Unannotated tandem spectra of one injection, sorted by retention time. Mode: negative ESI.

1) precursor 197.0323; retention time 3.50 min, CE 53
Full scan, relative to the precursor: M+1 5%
122.0008:100 139.0039:48 154.0274:89 165.0069:41 197.0324:83

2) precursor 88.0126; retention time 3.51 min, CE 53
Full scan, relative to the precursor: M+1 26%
66.9278:53 78.1768:48 88.0130:100

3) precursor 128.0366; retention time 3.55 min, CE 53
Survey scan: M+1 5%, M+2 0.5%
82.0302:4 91.9733:1 128.0367:100

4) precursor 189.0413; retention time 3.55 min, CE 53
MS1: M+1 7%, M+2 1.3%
70.0017:11 99.0097:33 100.0133:34 111.8626:9 129.0210:31 130.0242:100 175.0212:20

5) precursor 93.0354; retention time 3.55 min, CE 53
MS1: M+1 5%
65.0396:6 93.0355:100

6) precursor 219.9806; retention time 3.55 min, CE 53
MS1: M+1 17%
81.9537:2 93.0354:24 94.0388:100 96.0428:3 98.9569:3 138.0290:31 140.0336:3 219.9804:7

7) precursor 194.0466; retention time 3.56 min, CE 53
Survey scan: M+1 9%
74.0250:54 75.0282:24 79.0875:11 79.9576:11 93.0356:45 94.0387:100 100.0050:38 101.0085:29 145.1246:12 147.0576:11 177.0415:14

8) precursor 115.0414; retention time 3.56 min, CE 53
61.9721:21 71.0140:100 91.9748:25 115.0416:31

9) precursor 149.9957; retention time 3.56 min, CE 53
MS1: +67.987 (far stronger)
65.9160:8 87.0834:9 93.0355:100 118.0312:11

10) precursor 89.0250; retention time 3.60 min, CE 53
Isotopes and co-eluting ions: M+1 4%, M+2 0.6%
61.0334:1 71.0139:2 87.0094:2 89.0252:100

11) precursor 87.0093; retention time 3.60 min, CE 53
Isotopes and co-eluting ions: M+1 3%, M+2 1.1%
59.0137:13 71.0796:5 87.0094:100

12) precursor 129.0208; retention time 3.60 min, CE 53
68.9980:48 76.8818:34 84.9438:96 99.0098:100 113.9969:50

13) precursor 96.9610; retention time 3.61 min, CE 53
79.9577:25 91.9726:1 96.9611:100

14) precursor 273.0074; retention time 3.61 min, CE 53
73.8740:14 78.8937:16 82.0321:16 133.0310:50 134.0393:34 137.0253:19 178.0287:100 184.1648:19 193.0515:66 226.8060:17 261.9093:17 262.0700:18 273.0069:35

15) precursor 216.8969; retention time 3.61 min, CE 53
65.0396:3 93.0354:100 96.9611:4 137.0257:30

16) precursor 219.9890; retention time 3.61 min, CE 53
66.0430:2 93.0354:20 94.0387:100 96.0432:3 98.9569:5 138.0290:29 140.0339:4

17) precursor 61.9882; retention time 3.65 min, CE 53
61.9883:100

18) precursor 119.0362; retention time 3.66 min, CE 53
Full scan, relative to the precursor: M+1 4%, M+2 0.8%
53.1673:42 71.6579:43 72.9933:100 73.9967:82 75.0090:73 75.5441:58 89.2133:54 91.7382:59 103.4401:50 103.5079:45 109.3028:55

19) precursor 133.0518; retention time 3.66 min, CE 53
71.0141:26 72.9934:43 75.0089:35 77.0811:17 91.9723:21 91.9769:21 133.0520:100

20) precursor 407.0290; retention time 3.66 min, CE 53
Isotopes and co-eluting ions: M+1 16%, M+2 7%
59.9735:23 91.9747:43 93.0352:100 137.0257:59 209.0009:35 397.6590:30

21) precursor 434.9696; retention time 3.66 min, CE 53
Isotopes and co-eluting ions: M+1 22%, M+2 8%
62.0393:10 93.0355:100 137.0256:18 149.1829:12 167.9370:13 206.9480:14 224.9449:13 245.1304:13

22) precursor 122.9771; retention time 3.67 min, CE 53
79.9578:100 94.9817:22 106.7181:5 122.9771:25

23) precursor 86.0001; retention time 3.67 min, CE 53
54.9312:17 60.0174:15 60.1023:16 81.4005:17 86.0001:100

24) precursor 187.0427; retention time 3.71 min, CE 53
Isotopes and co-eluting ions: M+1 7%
54.0812:3 91.9744:4 115.0221:100 129.9138:4 187.0427:89

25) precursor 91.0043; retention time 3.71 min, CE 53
56.4769:83 59.8956:72 62.5804:85 63.6123:91 66.8770:86 83.9626:85 87.8524:100

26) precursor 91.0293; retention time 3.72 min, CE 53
54.5374:20 60.1354:23 62.5693:27 67.1707:20 68.3261:21 77.6504:24 91.0295:100

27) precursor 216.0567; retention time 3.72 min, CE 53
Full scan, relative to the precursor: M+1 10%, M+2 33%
80.0081:23 83.0896:20 91.9730:28 93.0355:58 114.0257:100 145.0439:23 197.9596:26 216.0571:64

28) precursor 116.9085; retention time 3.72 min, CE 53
71.0504:40 73.0296:77 74.0302:26 99.9268:100

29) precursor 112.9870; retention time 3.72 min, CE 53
64.9871:23 65.0520:23 68.9958:100 91.9764:32

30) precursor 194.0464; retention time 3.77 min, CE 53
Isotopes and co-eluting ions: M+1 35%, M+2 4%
61.9105:3 74.0250:11 79.9578:100 80.9659:11 93.0356:24 100.0052:12 106.9822:10 169.1298:4 194.0499:56

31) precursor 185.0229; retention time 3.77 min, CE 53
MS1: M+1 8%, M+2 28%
73.7821:78 107.1198:100 107.1428:94 109.6397:96 123.1009:91

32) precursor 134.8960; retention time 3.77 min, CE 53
52.9223:14 98.0883:16 99.9269:52 134.8963:100

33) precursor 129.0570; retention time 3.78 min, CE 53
52.2000:95 55.5703:92 58.0056:93 62.8102:94 66.3885:100 89.2568:99

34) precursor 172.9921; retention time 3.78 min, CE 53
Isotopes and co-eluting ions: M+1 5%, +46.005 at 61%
50.0854:50 50.5703:58 87.0094:100 91.9746:88 95.0926:57 99.2165:61 99.2829:59

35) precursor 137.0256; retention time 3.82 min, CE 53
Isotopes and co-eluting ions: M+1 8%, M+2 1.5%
65.0395:5 93.0354:100 137.0261:9

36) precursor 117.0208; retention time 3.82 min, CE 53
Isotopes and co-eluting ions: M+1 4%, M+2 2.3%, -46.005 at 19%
55.0184:18 73.0295:100 90.0978:18 99.9269:74

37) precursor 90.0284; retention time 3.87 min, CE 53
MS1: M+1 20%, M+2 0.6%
50.1748:4 54.5150:4 56.2222:4 59.5004:5 66.4357:5 66.6396:5 85.4810:5 86.4631:6 90.0286:100

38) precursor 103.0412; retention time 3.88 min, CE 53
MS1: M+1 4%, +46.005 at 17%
57.0343:76 58.0099:20 59.0136:62 59.9255:19 73.0300:34 91.9752:35 103.0412:100

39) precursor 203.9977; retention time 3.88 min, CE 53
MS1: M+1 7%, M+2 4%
94.0308:9 96.0464:62 96.9611:8 106.0313:9 124.0417:100 146.1636:7 203.9977:27

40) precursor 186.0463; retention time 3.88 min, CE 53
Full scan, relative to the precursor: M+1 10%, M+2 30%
68.9291:10 74.8768:12 91.9754:16 101.0802:13 114.0259:100 173.8372:12 186.0466:91

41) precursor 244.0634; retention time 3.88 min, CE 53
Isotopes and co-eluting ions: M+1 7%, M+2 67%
60.9638:9 61.9882:29 103.0290:9 105.1156:10 115.0221:100 244.0631:34

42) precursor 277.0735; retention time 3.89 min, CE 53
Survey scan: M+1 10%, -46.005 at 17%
103.0501:32 121.0175:36 145.0328:68 190.1354:37 277.0752:100

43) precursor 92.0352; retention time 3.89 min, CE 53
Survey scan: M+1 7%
52.7392:27 59.0625:28 66.6232:27 77.1133:29 83.3631:28 92.0351:100

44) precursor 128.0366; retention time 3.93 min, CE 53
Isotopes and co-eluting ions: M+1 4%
53.3407:24 53.7650:21 53.9667:20 63.7159:25 91.9765:33 104.3674:26 108.4107:24 110.7101:22 128.0366:100

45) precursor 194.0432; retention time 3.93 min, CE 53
79.9577:100 80.9655:10 106.9821:13 124.0085:3

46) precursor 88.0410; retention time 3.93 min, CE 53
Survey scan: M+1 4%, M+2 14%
57.0480:21 61.0734:23 84.1420:27 85.3292:22 88.0411:100

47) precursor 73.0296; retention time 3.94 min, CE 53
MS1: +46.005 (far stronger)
50.2345:22 73.0297:100

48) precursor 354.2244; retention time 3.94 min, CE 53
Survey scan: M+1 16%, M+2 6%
57.0415:13 61.9883:100 72.8828:16 129.8423:16

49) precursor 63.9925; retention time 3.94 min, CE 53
50.4453:1 63.9925:100

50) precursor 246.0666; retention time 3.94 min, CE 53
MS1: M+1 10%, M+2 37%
61.9883:50 71.0140:41 84.0143:41 91.9761:44 106.9369:42 114.0259:100 118.9557:33 135.9277:37 186.0461:36 246.0681:40

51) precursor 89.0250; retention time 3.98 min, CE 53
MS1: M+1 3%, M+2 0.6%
71.0140:3 87.0093:3 89.0251:100

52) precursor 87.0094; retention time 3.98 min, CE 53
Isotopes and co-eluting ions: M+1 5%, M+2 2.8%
64.0064:24 64.4654:21 66.1977:28 81.3863:25 87.0094:100

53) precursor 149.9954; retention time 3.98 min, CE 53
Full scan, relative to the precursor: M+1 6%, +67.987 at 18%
55.1042:74 61.2238:69 62.2590:76 95.4759:81 96.8789:74 110.9006:86 149.9953:100

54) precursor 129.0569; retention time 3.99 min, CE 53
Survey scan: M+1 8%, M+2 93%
60.1065:66 61.1765:71 65.5188:62 80.1364:84 81.6936:77 87.6163:72 88.0406:100 91.9721:90 114.5343:86

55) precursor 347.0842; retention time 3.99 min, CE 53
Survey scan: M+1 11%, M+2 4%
56.2874:18 61.9882:100 72.9531:20 77.8204:22 91.9760:36 112.1559:19 119.1751:20 169.3311:20 179.4039:21 330.5224:25

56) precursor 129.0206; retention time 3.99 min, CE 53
50.4535:67 51.7515:57 53.8796:59 57.2327:71 74.2518:69 79.4523:73 84.2073:72 85.0392:67 86.8728:80 92.6702:83 108.5749:70 112.1559:100 126.4191:73 127.1489:76

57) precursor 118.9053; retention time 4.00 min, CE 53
61.0684:11 72.9933:100 73.0298:26 75.0090:84

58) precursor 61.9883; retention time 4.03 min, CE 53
61.9883:100

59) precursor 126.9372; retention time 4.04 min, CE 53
53.2223:75 56.2894:79 61.0325:82 63.9671:73 87.8087:100

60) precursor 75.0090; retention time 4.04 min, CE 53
58.6449:32 60.0325:38 62.9554:32 72.9369:35 75.0089:100

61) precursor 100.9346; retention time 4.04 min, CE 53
61.9256:89 80.0991:83 91.9116:100

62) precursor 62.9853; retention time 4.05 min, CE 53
53.9287:1 62.9854:100

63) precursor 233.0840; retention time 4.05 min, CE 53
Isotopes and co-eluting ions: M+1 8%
58.6581:22 61.8459:23 77.8252:23 88.1641:29 101.1643:24 117.4120:24 153.0571:28 233.0850:100

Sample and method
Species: Rattus norvegicus
Mass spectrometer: Thermo Q Exactive Orbitrap
Preparation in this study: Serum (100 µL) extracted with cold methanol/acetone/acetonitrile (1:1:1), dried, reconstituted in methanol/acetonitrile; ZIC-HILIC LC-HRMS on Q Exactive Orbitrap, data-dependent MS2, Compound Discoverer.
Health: control (group housed)
Dose: 15 mg/kg/day
Time: 3 weeks treatment
Material: serum
Treatment: fluoxetine
Title: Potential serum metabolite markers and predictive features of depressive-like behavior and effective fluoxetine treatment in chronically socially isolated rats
